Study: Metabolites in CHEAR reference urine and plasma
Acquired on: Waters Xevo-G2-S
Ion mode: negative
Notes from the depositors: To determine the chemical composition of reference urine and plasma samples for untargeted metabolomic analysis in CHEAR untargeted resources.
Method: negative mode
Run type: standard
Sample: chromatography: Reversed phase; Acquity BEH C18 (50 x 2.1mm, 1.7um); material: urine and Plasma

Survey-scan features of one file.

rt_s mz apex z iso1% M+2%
197 321.000 3.5e3 - - -
197 120.056 3.0e3 - - -
197 316.995 2.6e3 - - -
197 575.016 2.5e3 - - -
197 433.001 2.4e3 - - -
197 338.990 2.4e3 - - -
197 472.985 2.2e3 - - -
197 449.016 2.2e3 - - -
197 655.039 2.0e3 - - -
197 306.983 1.8e3 - - -
197 190.928 1.8e3 - - -
197 399.024 1.7e3 - - -
197 699.034 1.7e3 - - -
197 521.022 1.7e3 - - -
197 681.017 1.7e3 - - -
197 705.008 1.6e3 - - -
198 309.003 2.8e3 - - -
198 263.039 2.6e3 - - -
198 466.987 2.6e3 - - -
198 394.994 2.6e3 - - -
198 218.998 2.2e3 - - -
198 551.016 2.1e3 - - -
198 392.998 1.9e3 - - -
199 238.932 3.0e3 - - -
199 278.992 2.7e3 - - -
199 593.008 1.8e3 - - -
199 470.996 1.6e3 - - -
199 805.023 1.4e3 - - -
200 390.902 2.8e3 - - -
200 850.817 2.7e3 - - -
200 333.006 2.1e3 - - -
200 918.812 2.0e3 - - -
200 321.016 1.9e3 - - -
200 402.989 1.6e3 - - -
200 579.008 1.5e3 - - -
200 649.017 1.5e3 - - -
201 928.793 3.8e3 - - -
201 510.886 3.3e3 - - -
201 782.843 3.2e3 - - -
201 866.808 2.6e3 - - -
201 306.991 2.6e3 - - -
201 442.890 2.3e3 - - -
201 402.997 2.1e3 - - -
201 379.009 2.0e3 - - -
201 173.955 1.6e3 - - -
201 741.850 1.4e3 - - -
202 589.895 3.5e3 - - -
202 934.790 3.3e3 - - -
202 286.987 3.2e3 - - -
202 996.784 2.8e3 - - -
202 1002.783 2.8e3 - - -
202 317.956 2.1e3 - - -
202 555.013 2.0e3 - - -
202 510.865 1.8e3 - - -
202 730.853 1.7e3 - - -
202 716.848 1.7e3 - - -
203 354.980 2.7e3 - - -
203 306.920 2.5e3 - - -
203 445.003 2.3e3 - - -
204 458.878 3.8e3 - - -
204 646.854 3.4e3 - - -
204 626.919 2.3e3 - - -
204 782.810 1.9e3 - - -
204 475.002 1.7e3 - - -
204 498.996 1.6e3 - - -
204 365.007 1.6e3 - - -
204 808.835 1.5e3 - - -
205 458.897 2.3e3 - - -
205 651.034 2.1e3 - - -
205 123.901 1.5e3 - - -
205 354.970 1.5e3 - - -
206 305.004 2.5e3 - - -
206 368.989 2.4e3 - - -
206 437.021 2.3e3 - - -
206 286.982 2.2e3 - - -
206 355.010 2.2e3 - - -
206 557.013 1.9e3 - - -
206 619.024 1.7e3 - - -
206 430.987 1.7e3 - - -
206 449.003 1.6e3 - - -
206 573.006 1.5e3 - - -
207 151.012 3.0e3 - - -
207 515.000 2.2e3 - - -
207 129.975 2.1e3 - - -
207 487.016 2.1e3 - - -
207 452.997 1.9e3 - - -
207 569.026 1.8e3 - - -
207 252.987 1.8e3 - - -
207 311.003 1.6e3 - - -
207 609.003 1.4e3 - - -
208 302.992 3.4e3 - - -
208 388.988 3.1e3 - - -
208 186.929 3.1e3 - - -
208 455.000 2.9e3 - - -
208 338.997 2.4e3 - - -
208 472.998 2.3e3 - - -
208 534.995 2.3e3 - - -
208 589.004 2.1e3 - - -
208 701.018 2.0e3 - - -
208 467.018 1.9e3 - - -
208 254.999 1.6e3 - - -
208 426.988 1.5e3 - - -
208 208.981 1.5e3 - - -
208 611.010 1.5e3 - - -
208 689.031 1.5e3 - - -
209 228.982 3.2e3 - - -
209 240.994 3.1e3 - - -
209 354.990 2.9e3 - - -
209 359.002 2.9e3 - - -
209 410.996 2.5e3 - - -
209 507.000 2.4e3 - - -
209 363.006 2.4e3 - - -
209 559.002 2.3e3 - - -
209 693.022 2.2e3 - - -
209 527.016 2.1e3 - - -
209 457.013 2.1e3 - - -
209 371.013 2.0e3 - - -
209 547.033 1.8e3 - - -
209 595.012 1.7e3 - - -
209 337.010 1.7e3 - - -
210 168.003 2.4e3 - - -
210 440.990 2.3e3 - - -
210 238.993 2.3e3 - - -
210 266.992 2.2e3 - - -
210 383.015 2.2e3 - - -
210 390.984 2.1e3 - - -
210 427.010 2.0e3 - - -
210 257.002 1.8e3 - - -
210 713.034 1.6e3 - - -
210 180.993 1.5e3 - - -
210 667.009 1.5e3 - - -
210 335.007 1.4e3 - - -
210 189.038 1.4e3 - - -
211 374.997 3.7e3 - - -
211 376.991 3.1e3 - - -
211 401.001 2.8e3 - - -
211 491.005 2.5e3 - - -
211 513.020 2.4e3 - - -
211 224.998 2.2e3 - - -
211 468.987 1.9e3 - - -
211 349.010 1.8e3 - - -
211 481.016 1.6e3 - - -
211 613.012 1.6e3 - - -
211 212.997 1.6e3 - - -
211 570.994 1.6e3 - - -
211 424.997 1.6e3 - - -
211 562.989 1.6e3 - - -
211 578.989 1.5e3 - - -
211 711.007 1.5e3 - - -
211 529.028 1.4e3 - - -
212 341.006 3.1e3 - - -
212 314.989 3.0e3 - - -
212 527.002 2.9e3 - - -
212 348.993 2.7e3 - - -
212 408.995 2.6e3 - - -
212 296.995 2.3e3 - - -
212 378.982 2.1e3 - - -
212 747.026 2.1e3 - - -
212 601.025 2.1e3 - - -
212 316.986 2.1e3 - - -
212 396.985 2.0e3 - - -
212 519.005 1.9e3 - - -
212 190.926 1.9e3 - - -
212 447.007 1.6e3 - - -
212 525.025 1.6e3 - - -
212 461.020 1.6e3 - - -
212 492.987 1.5e3 - - -
213 300.984 2.5e3 - - -
213 252.994 2.4e3 - - -
213 641.027 2.1e3 - - -
213 353.008 2.1e3 - - -
213 320.996 2.1e3 - - -
213 384.992 2.1e3 - - -
213 194.987 2.0e3 - - -
213 430.996 2.0e3 - - -
213 201.000 1.8e3 - - -
213 230.994 1.7e3 - - -
213 587.027 1.7e3 - - -
213 549.027 1.6e3 - - -
213 248.973 1.6e3 - - -
213 769.039 1.5e3 - - -
213 218.981 1.5e3 - - -
215 266.996 3.7e3 - - -
215 346.994 3.5e3 - - -
215 317.002 3.0e3 - - -
215 529.016 2.4e3 - - -
215 330.988 2.3e3 - - -
215 275.003 2.2e3 - - -
215 258.993 2.2e3 - - -
215 434.985 2.1e3 - - -
215 474.994 2.0e3 - - -
215 476.996 2.0e3 - - -
215 518.990 2.0e3 - - -
215 386.986 1.9e3 - - -
215 657.007 1.7e3 - - -
215 579.033 1.6e3 - - -
215 415.024 1.6e3 - - -
216 228.992 3.5e3 - - -
216 433.002 2.9e3 - - -
216 302.986 2.9e3 - - -
